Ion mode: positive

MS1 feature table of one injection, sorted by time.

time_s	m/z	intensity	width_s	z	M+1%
6	139.023	9.1e0	5	-	-
11	186.959	2.5e1	6	-	-
11	258.896	1.1e1	7	-	-
13	135.947	1.0e1	4	-	-
14	142.966	1.2e1	13	-	-
15	111.026	1.0e1	9	-	-
17	114.971	1.3e1	9	-	-
18	135.953	1.3e1	3	-	-
19	118.942	1.8e1	6	-	-
20	135.949	1.3e1	6	-	-
20	107.954	1.1e1	6	-	-
20	142.961	1.2e1	5	-	-
21	186.962	2.6e1	16	-	-
23	158.010	1.8e1	15	-	-
23	145.937	2.8e1	6	-	-
24	143.961	2.7e1	14	-	-
26	114.969	1.0e1	4	-	-
27	145.933	2.3e1	5	-	-
29	186.967	3.3e1	5	-	-
30	118.943	1.3e1	9	-	-
32	145.937	2.7e1	5	-	-
32	114.971	1.1e1	8	-	-
33	135.950	1.3e1	12	-	-
33	145.933	2.3e1	8	-	-
34	182.984	9.1e0	4	-	-
36	186.962	2.4e1	7	-	-
37	158.005	1.2e1	4	-	-
37	118.947	1.2e1	5	-	-
38	128.954	3.8e1	6	-	-
38	107.958	1.0e1	5	-	-
38	143.963	2.6e1	9	-	-
38	139.968	1.2e1	3	-	-
40	130.971	4.4e1	24	-	-
41	146.169	2.4e1	6	-	-
42	130.022	2.5e1	4	-	-
42	673.837	4.8e1	3	-	-
42	525.912	4.5e1	3	-	-
42	445.838	3.8e1	3	-	-
42	613.873	3.3e1	4	-	-
42	327.902	3.1e1	3	-	-
42	226.912	1.2e1	4	-	-
42	399.845	1.2e1	4	-	-
43	256.949	4.8e1	3	-	-
43	702.795	4.7e1	2	1	57
43	301.902	4.2e1	3	-	-
43	100.027	4.1e1	5	-	-
43	557.864	3.4e1	3	-	-
43	612.891	3.2e1	4	-	-
43	115.992	2.6e1	3	-	-
43	272.947	2.5e1	3	-	-
43	328.902	2.0e1	2	-	-
43	110.267	2.0e1	3	-	-
43	901.815	1.1e1	4	-	-
43	700.809	4.7e1	3	-	-
43	300.910	4.2e1	4	-	-
43	296.947	3.4e1	4	-	-
43	152.041	2.9e1	4	-	-
43	116.992	2.6e1	3	-	-
43	222.913	2.0e1	3	-	-
43	368.894	1.6e1	3	-	-
43	105.967	1.2e1	2	-	-
44	124.043	1.3e1	4	-	-
44	151.956	1.8e1	4	-	-
44	531.836	9.4e0	4	-	-
46	1099.520	4.1e1	3	-	-
47	950.566	5.0e1	3	-	-
47	1166.471	5.0e1	3	1	88
47	1066.528	4.1e1	2	-	-
47	1276.425	3.9e1	3	-	-
47	1384.357	4.9e1	2	-	-
47	1123.471	4.7e1	2	-	-
47	955.556	4.4e1	3	-	-
47	684.658	3.4e1	3	-	-
47	1217.432	3.3e1	3	-	-
47	1235.433	3.2e1	2	-	-
48	1292.411	4.8e1	2	-	-
48	1251.429	4.5e1	2	-	-
48	1370.371	3.6e1	3	-	-
48	1283.430	3.3e1	3	-	-
48	1409.352	3.2e1	3	-	-
50	312.826	2.5e1	3	-	-
51	120.068	4.9e1	3	-	-
51	247.063	2.0e1	4	-	-
52	252.980	3.7e1	2	-	-
52	202.956	1.2e1	3	-	-
53	118.088	2.5e1	3	-	-
53	127.039	1.8e1	4	-	-
53	130.972	1.5e1	4	-	-
53	159.057	4.8e1	3	-	-
55	265.022	3.4e1	4	-	-
56	134.050	4.7e1	7	-	-
56	133.062	1.6e1	6	-	-
56	432.178	4.6e1	3	-	-
56	441.103	4.5e1	3	-	-
56	1579.008	4.1e1	3	-	-
56	1067.324	3.6e1	3	-	-
56	900.214	3.4e1	3	-	-
56	115.045	2.5e1	4	-	-
57	868.271	4.1e1	3	-	-
57	112.053	3.3e1	4	-	-
57	697.229	2.4e1	3	-	-
57	708.238	2.2e1	6	-	-
57	1080.286	4.2e1	4	-	-
57	485.128	3.1e1	2	-	-
57	370.084	1.9e1	6	-	-
58	414.055	5.1e1	4	-	-
58	1066.339	4.9e1	4	-	-
58	837.137	5.2e1	5	-	-
58	836.144	3.5e1	6	-	-
59	797.147	3.0e1	3	-	-
59	1201.231	2.4e1	3	-	-
59	157.018	2.1e1	6	-	-
59	777.130	3.2e1	4	-	-
59	161.101	2.1e1	3	-	-
59	138.060	2.0e1	7	-	-
59	874.101	1.7e1	5	-	-
59	115.041	1.6e1	10	-	-
60	531.071	4.3e1	10	-	-
60	495.022	3.4e1	5	-	-
60	261.040	2.4e1	4	-	-
60	364.071	1.5e1	4	-	-
60	102.056	1.3e1	8	-	-
61	519.004	1.3e1	4	-	-
61	305.156	9.6e0	4	-	-
61	205.959	2.3e1	4	-	-
61	116.038	9.1e0	3	-	-
62	509.027	1.0e1	5	-	-
63	141.963	2.1e1	6	-	-
64	185.011	1.8e1	8	-	-
64	113.966	1.5e1	3	-	-
64	306.013	1.4e1	5	-	-
65	205.954	3.8e1	6	-	-
65	393.993	1.3e1	5	-	-
65	138.054	1.3e1	6	-	-
65	111.043	1.1e1	3	-	-
66	157.019	2.4e1	5	-	-
66	322.974	4.8e1	5	-	-
66	334.979	1.9e1	3	-	-
67	277.115	1.8e1	4	-	-
67	369.015	1.0e1	5	-	-
67	321.964	4.5e1	4	-	-
67	324.978	1.9e1	7	-	-
67	265.021	1.5e1	3	-	-
68	127.038	1.7e1	9	-	-
68	139.040	2.6e1	8	-	-
69	333.974	1.4e1	7	-	-
69	130.973	1.2e1	3	-	-
70	243.986	9.1e0	5	-	-
71	277.119	2.6e1	6	-	-
71	114.970	1.3e1	6	-	-
71	128.952	2.5e1	7	-	-
71	130.969	2.2e1	3	-	-
73	217.949	9.1e0	3	-	-
73	264.033	9.1e0	4	-	-
74	158.967	3.0e1	11	-	-
74	128.956	2.5e1	7	-	-
75	334.986	9.1e0	3	-	-
75	152.060	2.0e1	6	-	-
76	117.936	1.0e1	5	-	-
76	543.074	1.8e1	5	-	-
77	460.208	2.5e1	3	-	-
78	101.025	1.7e1	2	-	-
78	143.967	1.4e1	6	-	-
78	308.098	4.3e1	2	-	-
78	136.065	4.1e1	3	-	-
78	485.126	2.1e1	4	-	-
78	129.022	9.4e0	5	-	-
80	124.042	2.9e1	3	-	-
80	128.952	2.4e1	7	-	-
80	185.014	4.8e1	6	-	-
80	143.034	1.8e1	7	-	-
81	227.021	2.1e1	4	-	-
81	130.970	1.8e1	9	-	-
81	462.979	1.2e1	3	-	-
82	404.980	1.0e1	3	-	-
83	273.950	1.9e1	7	-	-
83	130.056	1.4e1	5	-	-
84	131.041	1.2e1	4	-	-
85	141.961	3.9e1	6	-	-
85	401.960	2.7e1	4	-	-
85	433.971	2.4e1	4	-	-
85	123.058	2.1e1	3	-	-
85	307.032	1.2e1	3	-	-
85	104.055	3.3e1	3	-	-
85	191.024	3.3e1	4	-	-
85	269.976	3.3e1	6	-	-
85	435.967	2.8e1	4	-	-
85	322.086	2.3e1	6	-	-
85	145.020	1.9e1	6	-	-
85	303.984	1.5e1	5	-	-
85	209.034	1.1e1	4	-	-
86	465.973	2.7e1	7	-	-
86	270.976	9.1e0	5	-	-
87	465.004	1.0e1	6	-	-
88	114.976	9.1e0	6	-	-
88	405.994	5.2e1	4	-	-
89	123.012	2.8e1	4	-	-
89	187.028	2.6e1	3	-	-
89	243.995	1.5e1	5	-	-
89	320.147	1.3e1	4	-	-
